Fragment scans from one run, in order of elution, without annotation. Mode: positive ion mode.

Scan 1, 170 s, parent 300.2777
(101.0620, 7)
(101.9483, 6)
(141.1523, 7)
(162.9750, 6)
(183.0346, 6)
(219.0979, 7)
(221.1198, 8)
(222.1012, 8)
(223.0959, 19)
(225.1099, 11)
(233.0802, 6)
(235.2150, 7)
(261.1091, 8)
(275.0580, 8)
(281.1014, 6)
(298.1806, 6)
(298.3009, 7)
(300.2758, 100)

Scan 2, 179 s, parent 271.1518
(119.0442, 7)
(154.8874, 7)
(163.0748, 7)
(165.0862, 7)
(191.1465, 7)
(193.1192, 100)
(194.1220, 28)
(207.0834, 8)
(219.1423, 9)
(231.1067, 7)
(231.9940, 7)
(235.1345, 7)
(241.0659, 7)
(245.1277, 7)
(251.1692, 9)
(253.1421, 7)
(269.1375, 11)
(269.1784, 7)

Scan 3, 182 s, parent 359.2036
(149.0581, 10)
(157.1013, 6)
(165.0273, 6)
(166.0720, 6)
(177.0876, 28)
(189.1266, 6)
(207.0985, 100)
(260.0907, 7)
(269.1996, 7)
(281.1295, 7)
(283.1503, 19)
(296.1839, 7)
(303.1361, 6)
(319.1108, 6)
(333.2031, 6)
(341.1303, 7)
(357.1822, 9)
(357.3179, 8)

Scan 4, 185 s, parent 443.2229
(175.1279, 9)
(191.1437, 9)
(207.0999, 9)
(225.0145, 8)
(248.0873, 10)
(251.1246, 9)
(293.1537, 8)
(293.2253, 8)
(306.1723, 9)
(344.6601, 9)
(362.0815, 10)
(362.1345, 8)
(365.1935, 8)
(389.9322, 10)
(399.7514, 10)
(400.1574, 9)
(441.2145, 16)
(443.2202, 100)

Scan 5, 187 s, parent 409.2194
(95.0849, 11)
(103.0565, 11)
(136.9725, 11)
(139.0440, 10)
(146.1084, 10)
(160.9165, 10)
(165.0528, 10)
(173.0949, 11)
(196.1117, 13)
(205.1260, 10)
(211.1382, 10)
(263.1282, 11)
(304.9684, 11)
(352.7691, 11)
(371.7719, 10)
(407.1758, 10)
(407.2048, 13)
(409.2181, 100)

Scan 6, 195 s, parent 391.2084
(109.1029, 20)
(123.1196, 10)
(136.9936, 10)
(149.0203, 15)
(163.1028, 11)
(188.9954, 11)
(191.0640, 19)
(198.0533, 10)
(206.1079, 10)
(241.0813, 11)
(249.1427, 10)
(283.1509, 10)
(309.1082, 10)
(312.1618, 12)
(323.1663, 10)
(354.1614, 11)
(389.1781, 12)
(391.2094, 100)

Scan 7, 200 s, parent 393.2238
(93.0755, 11)
(109.0642, 11)
(124.9904, 11)
(165.1220, 10)
(179.0475, 11)
(185.1318, 11)
(195.1015, 10)
(205.1176, 15)
(225.0026, 12)
(284.6867, 11)
(296.9312, 11)
(323.0839, 11)
(331.1901, 10)
(352.1753, 11)
(374.1783, 10)
(390.1982, 10)
(391.2054, 43)
(393.2240, 100)

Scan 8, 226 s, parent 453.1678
(60.0536, 7)
(109.0676, 7)
(147.9886, 7)
(233.9594, 7)
(257.1017, 7)
(281.1317, 6)
(295.2020, 7)
(298.9684, 9)
(306.8763, 7)
(313.1804, 8)
(317.1375, 9)
(330.9222, 7)
(334.8365, 6)
(340.1746, 7)
(373.0512, 7)
(388.2247, 7)
(415.2019, 7)
(453.1670, 100)

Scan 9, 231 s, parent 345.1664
(133.0348, 10)
(141.0627, 9)
(150.1123, 10)
(183.1070, 9)
(191.0806, 11)
(199.0550, 12)
(227.1424, 9)
(230.1366, 9)
(231.1310, 11)
(255.1145, 10)
(269.1003, 9)
(273.0356, 9)
(275.0948, 10)
(283.1544, 11)
(297.0447, 12)
(302.1810, 9)
(309.1821, 10)
(345.1661, 100)

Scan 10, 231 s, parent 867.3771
(129.9857, 5)
(229.0721, 6)
(273.1211, 7)
(278.1334, 6)
(295.0893, 6)
(335.1245, 7)
(362.9193, 7)
(425.9896, 6)
(437.1914, 16)
(438.2020, 10)
(453.1674, 100)
(454.1724, 25)
(455.1651, 10)
(456.1649, 8)
(582.1091, 6)
(650.9797, 5)
(677.6574, 6)
(749.6051, 6)

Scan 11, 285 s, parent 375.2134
(99.9229, 7)
(139.1309, 6)
(185.0976, 7)
(190.0831, 8)
(193.0995, 7)
(206.9802, 7)
(251.0837, 9)
(251.1257, 13)
(263.1223, 7)
(263.1909, 8)
(265.0669, 7)
(290.1865, 8)
(292.9255, 8)
(318.8089, 9)
(329.2047, 7)
(331.2227, 7)
(373.2003, 10)
(375.2151, 100)

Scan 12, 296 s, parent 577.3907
(166.1338, 7)
(192.1495, 7)
(223.1378, 8)
(232.1002, 9)
(235.1329, 7)
(332.8657, 10)
(361.1205, 8)
(370.1969, 7)
(377.2299, 7)
(386.9749, 9)
(463.8591, 10)
(471.1486, 7)
(471.5159, 9)
(512.8245, 7)
(514.2316, 7)
(558.3195, 7)
(575.2961, 8)
(577.3897, 100)

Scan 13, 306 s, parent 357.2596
(95.0482, 9)
(137.0006, 6)
(151.1136, 6)
(156.8827, 7)
(163.1155, 6)
(185.1329, 6)
(187.0741, 7)
(189.0583, 8)
(191.1410, 7)
(194.1242, 7)
(204.0047, 6)
(256.0434, 8)
(288.9179, 11)
(316.9001, 6)
(322.0974, 7)
(333.0654, 7)
(345.7252, 7)
(357.2602, 100)

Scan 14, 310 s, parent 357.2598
(215.1048, 4)
(241.1963, 5)
(241.8675, 5)
(246.1264, 6)
(246.8545, 6)
(260.1462, 4)
(266.1381, 5)
(274.2147, 5)
(275.1349, 5)
(281.2459, 5)
(285.1343, 5)
(288.9158, 5)
(314.0235, 5)
(332.1733, 5)
(337.2490, 5)
(339.2328, 4)
(355.2769, 5)
(357.2600, 100)

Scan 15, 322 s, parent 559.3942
(59.9904, 5)
(107.8550, 5)
(143.0836, 4)
(148.0007, 5)
(191.8019, 4)
(271.8987, 5)
(288.9185, 5)
(289.1765, 100)
(290.1809, 33)
(293.2098, 29)
(307.1552, 4)
(308.1466, 6)
(377.6705, 4)
(442.9134, 5)
(443.8437, 4)
(469.2927, 4)
(498.5080, 4)
(556.8390, 4)

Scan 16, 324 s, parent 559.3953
(136.9797, 5)
(185.8323, 6)
(288.9246, 5)
(289.0657, 5)
(289.1765, 100)
(290.1815, 53)
(291.1848, 5)
(292.1939, 8)
(293.2069, 76)
(294.2155, 7)
(411.2940, 5)
(425.3121, 7)
(450.3288, 5)
(488.5033, 5)
(491.0139, 5)
(494.7563, 5)
(539.3766, 6)
(546.0530, 7)

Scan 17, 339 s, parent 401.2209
(112.9889, 9)
(165.1245, 10)
(178.9357, 10)
(195.0319, 10)
(199.0696, 12)
(219.0686, 10)
(225.1138, 16)
(243.1312, 16)
(264.1669, 9)
(291.1647, 14)
(309.1697, 29)
(327.1869, 20)
(328.1330, 11)
(336.7437, 10)
(343.2611, 9)
(374.0089, 9)
(399.2102, 18)
(401.2236, 100)

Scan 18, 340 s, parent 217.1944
(124.9890, 14)
(133.0990, 13)
(146.0894, 9)
(160.0985, 13)
(165.1020, 10)
(166.0847, 10)
(169.1063, 56)
(169.2211, 9)
(178.1100, 100)
(179.0370, 15)
(182.1057, 17)
(187.1160, 56)
(187.1913, 11)
(187.2255, 9)
(191.1053, 9)
(196.1203, 44)
(215.0751, 9)
(217.1952, 11)

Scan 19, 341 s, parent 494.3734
(137.1311, 5)
(155.0906, 6)
(291.1612, 12)
(304.7221, 5)
(309.1731, 15)
(310.1799, 8)
(318.2288, 13)
(318.7314, 8)
(319.2307, 8)
(327.1815, 10)
(327.2359, 15)
(327.7352, 9)
(336.2414, 100)
(336.7425, 35)
(337.2477, 18)
(337.7481, 8)
(356.7618, 10)
(365.1498, 6)

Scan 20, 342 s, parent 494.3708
(291.1589, 9)
(303.7293, 12)
(304.2116, 17)
(309.1721, 20)
(309.7222, 12)
(310.1834, 8)
(312.2302, 8)
(318.2316, 34)
(327.1855, 9)
(327.2362, 35)
(328.2330, 8)
(336.2398, 100)
(336.7430, 79)
(337.2405, 24)
(337.7491, 8)
(339.2456, 9)
(406.1659, 9)
(492.2713, 8)

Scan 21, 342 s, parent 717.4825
(263.1685, 5)
(291.1632, 7)
(309.1737, 31)
(310.1807, 6)
(327.1852, 17)
(328.1857, 7)
(339.2448, 13)
(383.2081, 5)
(393.7184, 5)
(399.2147, 14)
(400.2079, 7)
(401.2206, 100)
(402.2266, 21)
(403.2383, 9)
(405.2170, 6)
(419.2299, 6)
(625.4282, 14)
(717.4778, 5)

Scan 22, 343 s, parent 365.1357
(147.0822, 4)
(155.0335, 3)
(162.1003, 3)
(195.1098, 3)
(201.0224, 3)
(235.0931, 3)
(244.0600, 4)
(269.1033, 3)
(285.1133, 3)
(286.2065, 3)
(326.2112, 3)
(326.7178, 4)
(327.7446, 3)
(336.2435, 4)
(339.7195, 5)
(362.2255, 3)
(363.2523, 6)
(365.1343, 100)

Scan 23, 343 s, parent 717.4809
(121.0634, 7)
(139.0652, 6)
(193.0857, 6)
(243.1274, 11)
(309.1736, 29)
(310.1754, 15)
(327.1801, 16)
(334.7418, 6)
(339.2539, 14)
(340.2558, 6)
(342.1044, 6)
(397.2179, 6)
(399.2166, 9)
(401.2195, 100)
(402.2270, 25)
(407.2633, 7)
(419.2244, 7)
(717.4819, 18)

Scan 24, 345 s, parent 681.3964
(141.0745, 2)
(153.0945, 1)
(222.0867, 2)
(238.1579, 2)
(253.2013, 1)
(280.8317, 1)
(338.2066, 1)
(339.2493, 13)
(340.2525, 2)
(362.9307, 1)
(365.1356, 100)
(365.2180, 2)
(366.1397, 31)
(367.1469, 3)
(371.1605, 2)
(425.7965, 1)
(473.7443, 1)
(679.4607, 3)

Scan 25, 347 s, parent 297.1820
(88.0345, 8)
(91.0989, 8)
(123.1129, 8)
(139.8879, 11)
(140.9137, 8)
(150.1366, 8)
(154.0760, 9)
(177.1115, 8)
(207.2080, 19)
(218.9715, 8)
(225.2230, 19)
(226.9487, 8)
(233.2263, 8)
(233.2476, 7)
(251.1658, 7)
(295.1951, 8)
(295.2453, 10)
(297.1824, 100)

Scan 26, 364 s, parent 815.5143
(105.0665, 5)
(178.0476, 6)
(231.1066, 6)
(247.1572, 6)
(247.2041, 7)
(356.0890, 6)
(373.1550, 5)
(391.2067, 7)
(497.2468, 6)
(537.3074, 7)
(615.8848, 5)
(635.4282, 6)
(757.3455, 7)
(758.7537, 6)
(762.3047, 7)
(796.4167, 6)
(812.5726, 5)
(815.5105, 100)

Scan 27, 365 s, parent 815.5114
(139.0089, 9)
(219.1364, 6)
(226.9533, 6)
(285.9306, 6)
(311.1901, 6)
(331.1214, 7)
(405.2336, 6)
(411.2332, 6)
(447.2506, 6)
(460.2141, 6)
(463.2548, 8)
(571.7689, 6)
(685.3514, 6)
(691.2882, 6)
(742.0931, 8)
(812.5497, 7)
(812.5952, 6)
(815.5132, 100)

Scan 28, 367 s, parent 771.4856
(133.0853, 5)
(176.0379, 5)
(219.1190, 5)
(236.0862, 4)
(245.1529, 4)
(262.9105, 4)
(327.8992, 4)
(436.0797, 5)
(567.1153, 5)
(571.7361, 5)
(589.9141, 4)
(594.7627, 5)
(622.3578, 4)
(634.8622, 4)
(692.7706, 4)
(750.1504, 5)
(752.4306, 4)
(771.4834, 100)

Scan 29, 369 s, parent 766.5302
(121.0657, 43)
(165.1221, 38)
(226.9534, 37)
(280.8850, 30)
(331.1614, 29)
(362.9193, 32)
(377.2145, 28)
(379.9057, 35)
(403.3610, 64)
(427.8811, 37)
(486.8858, 30)
(491.2607, 32)
(535.2614, 30)
(567.2714, 44)
(589.2517, 29)
(611.4628, 29)
(682.7856, 34)
(766.5346, 100)

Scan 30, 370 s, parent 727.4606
(158.9134, 3)
(219.0334, 3)
(223.1289, 4)
(263.1588, 3)
(315.1559, 3)
(337.2811, 3)
(343.1452, 4)
(362.2825, 3)
(371.1740, 2)
(376.9130, 2)
(407.2668, 2)
(460.8293, 2)
(571.3076, 2)
(602.7293, 3)
(691.0175, 3)
(723.4104, 2)
(723.5068, 3)
(727.4609, 100)

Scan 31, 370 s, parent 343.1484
(128.9575, 6)
(151.1479, 9)
(156.0438, 6)
(159.1192, 6)
(163.0800, 8)
(175.1438, 7)
(212.9381, 7)
(213.1647, 6)
(229.0991, 5)
(243.1345, 6)
(255.1716, 6)
(278.2096, 6)
(286.3111, 5)
(301.1423, 12)
(302.1428, 13)
(323.1402, 7)
(340.2628, 5)
(343.1489, 100)

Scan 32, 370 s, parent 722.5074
(121.0635, 24)
(169.0425, 24)
(189.0994, 21)
(243.0942, 22)
(245.1901, 28)
(261.0162, 21)
(343.1478, 37)
(351.2088, 21)
(361.2247, 30)
(362.9224, 21)
(381.2101, 24)
(385.2372, 38)
(413.2173, 25)
(649.5635, 22)
(656.1334, 22)
(659.7170, 23)
(708.3464, 24)
(722.5057, 100)

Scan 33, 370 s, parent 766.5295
(98.9842, 34)
(162.0143, 31)
(221.1178, 38)
(226.9623, 34)
(249.2078, 30)
(277.1782, 36)
(288.9351, 43)
(289.1468, 31)
(304.9236, 35)
(344.1432, 32)
(380.2626, 30)
(420.2458, 30)
(428.2681, 31)
(487.2810, 32)
(535.2015, 35)
(571.2410, 31)
(633.3132, 34)
(766.5374, 100)

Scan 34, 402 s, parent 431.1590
(123.1152, 8)
(135.0463, 8)
(187.0797, 8)
(216.1272, 8)
(226.9524, 22)
(232.1488, 10)
(247.1981, 7)
(249.0791, 8)
(290.1597, 8)
(313.2475, 7)
(335.1792, 8)
(346.8958, 8)
(377.7559, 8)
(388.2054, 9)
(428.1571, 7)
(429.1606, 81)
(429.3188, 47)
(431.1589, 100)

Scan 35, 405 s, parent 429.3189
(115.0374, 6)
(123.0832, 5)
(145.0952, 5)
(149.0242, 7)
(199.1644, 5)
(207.1120, 7)
(227.7845, 6)
(263.1232, 6)
(265.0994, 5)
(265.1577, 6)
(302.9008, 7)
(305.1425, 7)
(382.2171, 6)
(383.2255, 6)
(399.9506, 6)
(426.2851, 6)
(427.2386, 8)
(429.3172, 100)

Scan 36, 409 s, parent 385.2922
(112.1169, 10)
(135.1133, 8)
(153.1240, 8)
(156.1383, 8)
(189.1569, 8)
(201.0845, 9)
(219.1041, 9)
(234.0911, 14)
(275.0716, 8)
(291.8843, 10)
(317.8788, 8)
(322.8015, 11)
(330.9368, 8)
(334.6619, 9)
(337.2957, 8)
(383.1965, 10)
(383.3395, 9)
(385.2934, 100)

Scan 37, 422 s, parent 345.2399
(161.1566, 5)
(179.1754, 6)
(225.2176, 6)
(234.0202, 5)
(240.2322, 5)
(259.1289, 5)
(264.2737, 5)
(279.1730, 5)
(281.2518, 8)
(299.2472, 5)
(305.2045, 6)
(305.2433, 5)
(309.2026, 5)
(319.0115, 5)
(343.0536, 9)
(343.2263, 9)
(343.2560, 5)
(345.2401, 100)

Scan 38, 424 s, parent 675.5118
(111.1182, 3)
(280.8984, 4)
(311.1728, 4)
(321.2338, 4)
(332.0567, 4)
(345.2400, 25)
(346.2441, 8)
(347.2436, 5)
(350.1989, 3)
(353.2664, 100)
(354.1159, 4)
(354.2683, 23)
(374.4444, 4)
(417.9685, 4)
(421.2340, 3)
(427.2228, 3)
(627.0983, 4)
(662.4448, 4)

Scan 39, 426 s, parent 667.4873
(191.1380, 9)
(196.7978, 9)
(237.1449, 9)
(240.1055, 7)
(342.2144, 10)
(344.2276, 8)
(345.2388, 100)
(345.3482, 9)
(345.8826, 7)
(346.2406, 38)
(347.2458, 8)
(347.8372, 7)
(538.5299, 9)
(582.7899, 8)
(599.8343, 9)
(663.4733, 10)
(664.4510, 11)
(665.3868, 8)

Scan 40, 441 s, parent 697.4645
(234.1561, 22)
(235.1590, 8)
(251.1611, 13)
(263.1620, 9)
(275.1638, 9)
(289.1769, 13)
(314.1891, 9)
(315.1910, 38)
(316.1922, 18)
(331.1941, 7)
(341.2019, 8)
(343.2239, 17)
(344.2275, 11)
(359.2173, 18)
(360.2262, 10)
(361.2341, 100)
(362.2365, 19)
(697.4643, 11)

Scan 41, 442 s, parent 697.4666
(179.1031, 10)
(226.9510, 9)
(233.1590, 8)
(234.1561, 18)
(251.1605, 10)
(263.1656, 11)
(273.1804, 10)
(275.1590, 33)
(315.1928, 41)
(332.1862, 9)
(343.2232, 16)
(344.2258, 13)
(357.2298, 11)
(359.2173, 13)
(361.2340, 100)
(361.2784, 8)
(362.2354, 23)
(377.2057, 8)

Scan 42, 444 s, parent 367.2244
(124.0020, 5)
(145.1068, 5)
(148.8223, 6)
(150.9983, 6)
(162.0797, 5)
(167.0427, 6)
(188.0768, 7)
(197.0490, 6)
(231.1455, 6)
(270.2859, 6)
(285.1834, 7)
(323.2478, 6)
(325.2080, 5)
(327.1994, 5)
(328.1974, 5)
(350.2612, 5)
(365.2195, 5)
(367.2260, 100)

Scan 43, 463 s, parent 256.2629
(133.0987, 6)
(142.0734, 6)
(163.9831, 6)
(165.1729, 6)
(167.0273, 6)
(175.1487, 6)
(199.1472, 6)
(220.2068, 7)
(223.1254, 6)
(224.1225, 7)
(226.9199, 6)
(235.0897, 9)
(237.0805, 7)
(256.2637, 100)

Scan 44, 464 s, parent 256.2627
(53.9201, 5)
(122.0551, 6)
(158.0663, 6)
(160.0617, 5)
(175.1436, 5)
(179.1192, 7)
(179.8151, 6)
(182.9646, 5)
(183.0911, 5)
(210.0002, 5)
(215.1387, 7)
(217.1022, 6)
(256.2620, 100)

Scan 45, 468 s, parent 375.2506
(101.9282, 5)
(108.0575, 5)
(177.1218, 5)
(179.9352, 5)
(182.1149, 6)
(188.1861, 5)
(223.0215, 6)
(247.0474, 6)
(253.1533, 8)
(255.2253, 6)
(288.1928, 7)
(299.2021, 6)
(309.9341, 7)
(351.7828, 7)
(364.7104, 6)
(372.3553, 6)
(373.1815, 5)
(375.2491, 100)

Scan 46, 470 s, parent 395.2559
(93.0792, 6)
(145.0614, 7)
(180.1035, 7)
(197.2029, 6)
(241.0192, 9)
(270.8591, 6)
(280.9346, 7)
(298.9887, 8)
(319.0467, 6)
(331.1681, 6)
(333.1848, 7)
(347.2658, 6)
(372.7702, 8)
(375.2181, 7)
(388.6675, 6)
(393.2064, 20)
(393.3760, 9)
(395.2568, 100)

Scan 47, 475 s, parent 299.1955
(136.1216, 7)
(153.1290, 11)
(179.0983, 6)
(187.0335, 5)
(196.1762, 6)
(207.0435, 7)
(211.1386, 7)
(215.0402, 8)
(232.9288, 7)
(239.2402, 6)
(275.1114, 6)
(277.1651, 9)
(297.1854, 5)
(297.2335, 6)
(299.1950, 100)

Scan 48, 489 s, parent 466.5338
(121.1050, 9)
(133.1035, 8)
(199.0351, 9)
(203.0080, 7)
(211.1151, 8)
(242.2897, 10)
(293.2287, 7)
(305.9042, 7)
(317.9139, 7)
(335.3063, 8)
(373.2394, 7)
(391.7775, 7)
(401.1772, 7)
(406.2396, 7)
(407.1989, 12)
(447.3581, 8)
(463.7730, 9)
(466.5325, 100)

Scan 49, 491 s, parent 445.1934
(95.1006, 4)
(179.1009, 5)
(263.1172, 4)
(298.8860, 4)
(319.1077, 5)
(337.1166, 4)
(361.2189, 7)
(367.1895, 4)
(367.3420, 4)
(369.2326, 4)
(374.2709, 6)
(381.1208, 5)
(403.2051, 4)
(411.1405, 5)
(442.7377, 5)
(443.2613, 4)
(443.3306, 10)
(445.1920, 100)

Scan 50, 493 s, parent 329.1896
(93.0602, 5)
(96.0384, 6)
(105.0712, 26)
(106.0706, 5)
(117.0722, 5)
(121.8619, 5)
(141.0650, 5)
(168.0865, 5)
(180.0893, 7)
(195.1155, 5)
(197.1250, 6)
(203.0905, 5)
(223.0992, 6)
(251.1416, 100)
(252.1482, 20)
(289.1976, 8)
(327.2312, 10)
(329.1890, 93)

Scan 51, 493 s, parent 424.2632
(105.0713, 100)
(106.0756, 26)
(184.0699, 25)
(193.0748, 52)
(202.0783, 12)
(223.0950, 100)
(225.1269, 42)
(226.1302, 15)
(232.1007, 82)
(234.1026, 13)
(241.1044, 19)
(251.1425, 48)
(288.9240, 16)
(295.0688, 15)
(301.1558, 28)
(329.1909, 34)
(330.1942, 15)
(424.2630, 41)

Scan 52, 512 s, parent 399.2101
(130.0765, 5)
(133.9546, 4)
(194.0661, 6)
(262.9267, 6)
(270.9940, 5)
(300.1502, 5)
(306.7511, 5)
(321.2481, 6)
(330.9406, 5)
(333.0402, 5)
(333.2291, 5)
(351.8470, 4)
(358.1580, 4)
(373.3399, 6)
(388.2486, 5)
(392.1642, 6)
(397.1177, 7)
(399.2117, 100)

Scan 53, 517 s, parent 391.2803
(95.0851, 6)
(149.0243, 12)
(163.1512, 6)
(167.0329, 6)
(208.1503, 7)
(209.1363, 7)
(249.1137, 6)
(303.1851, 9)
(307.0578, 7)
(313.1771, 6)
(321.2580, 8)
(340.8690, 6)
(349.2109, 11)
(350.8808, 7)
(388.3882, 6)
(389.1667, 6)
(389.2435, 11)
(391.2811, 100)

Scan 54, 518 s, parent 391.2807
(144.0972, 7)
(227.2082, 6)
(257.1017, 6)
(271.0199, 5)
(276.9561, 6)
(285.1907, 5)
(317.3253, 6)
(347.2255, 5)
(371.7608, 7)
(389.1259, 5)
(389.2219, 5)
(389.2548, 6)
(391.2787, 100)

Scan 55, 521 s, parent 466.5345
(135.0579, 8)
(139.0724, 7)
(160.9193, 7)
(228.2055, 6)
(255.1463, 6)
(262.9183, 6)
(291.9967, 6)
(305.8942, 6)
(307.0997, 6)
(310.9622, 6)
(328.9276, 6)
(337.2484, 7)
(339.1772, 8)
(346.7809, 6)
(375.8514, 6)
(394.8409, 8)
(464.7900, 7)
(466.5314, 100)

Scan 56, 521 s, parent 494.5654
(220.9375, 7)
(226.9509, 8)
(256.2533, 6)
(283.2583, 7)
(288.9118, 5)
(298.1743, 7)
(300.8851, 7)
(301.0923, 7)
(359.9984, 7)
(380.2550, 7)
(395.2206, 9)
(414.9671, 8)
(427.0090, 7)
(435.2845, 11)
(450.8400, 6)
(492.5321, 6)
(494.5648, 100)

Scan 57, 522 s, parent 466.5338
(158.9587, 4)
(163.0725, 5)
(165.1324, 5)
(192.9450, 4)
(237.1333, 4)
(242.2852, 4)
(257.1404, 4)
(265.9656, 4)
(266.0630, 4)
(288.9170, 5)
(295.1271, 6)
(320.2288, 4)
(385.3366, 4)
(443.1988, 4)
(452.4940, 5)
(463.2816, 4)
(463.7824, 5)
(466.5320, 100)

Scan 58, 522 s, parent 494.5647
(94.0864, 8)
(215.1278, 7)
(226.9563, 6)
(242.2573, 6)
(294.9391, 9)
(328.2088, 7)
(353.3420, 8)
(356.9162, 7)
(376.9133, 7)
(381.1949, 9)
(382.8481, 8)
(425.1235, 8)
(451.0811, 7)
(459.9330, 9)
(460.8254, 7)
(477.4990, 7)
(492.3380, 8)
(494.5656, 100)

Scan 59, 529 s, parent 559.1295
(60.0135, 9)
(133.0805, 7)
(158.9508, 7)
(164.9685, 8)
(226.9471, 6)
(261.9879, 7)
(301.0678, 9)
(301.2104, 100)
(302.2125, 26)
(303.2144, 12)
(352.8977, 8)
(408.2074, 7)
(412.3394, 6)
(415.8506, 9)
(546.0381, 10)
(555.4305, 7)
(557.3396, 6)
(559.1302, 30)

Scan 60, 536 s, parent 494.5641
(90.9774, 9)
(195.0682, 7)
(226.9518, 5)
(242.2818, 9)
(270.2735, 8)
(288.9162, 14)
(305.1635, 6)
(381.2956, 6)
(381.7971, 6)
(397.0227, 6)
(401.1695, 7)
(432.7236, 6)
(467.9099, 6)
(470.3066, 8)
(492.5627, 6)
(494.5658, 100)

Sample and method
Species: Cyanobacteria
Instrument: maXis
Preparation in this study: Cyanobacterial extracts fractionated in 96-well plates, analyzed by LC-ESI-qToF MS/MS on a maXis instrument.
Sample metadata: method: LC-ESI-qToF MS/MS, maXis
Data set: Cyanobacteria
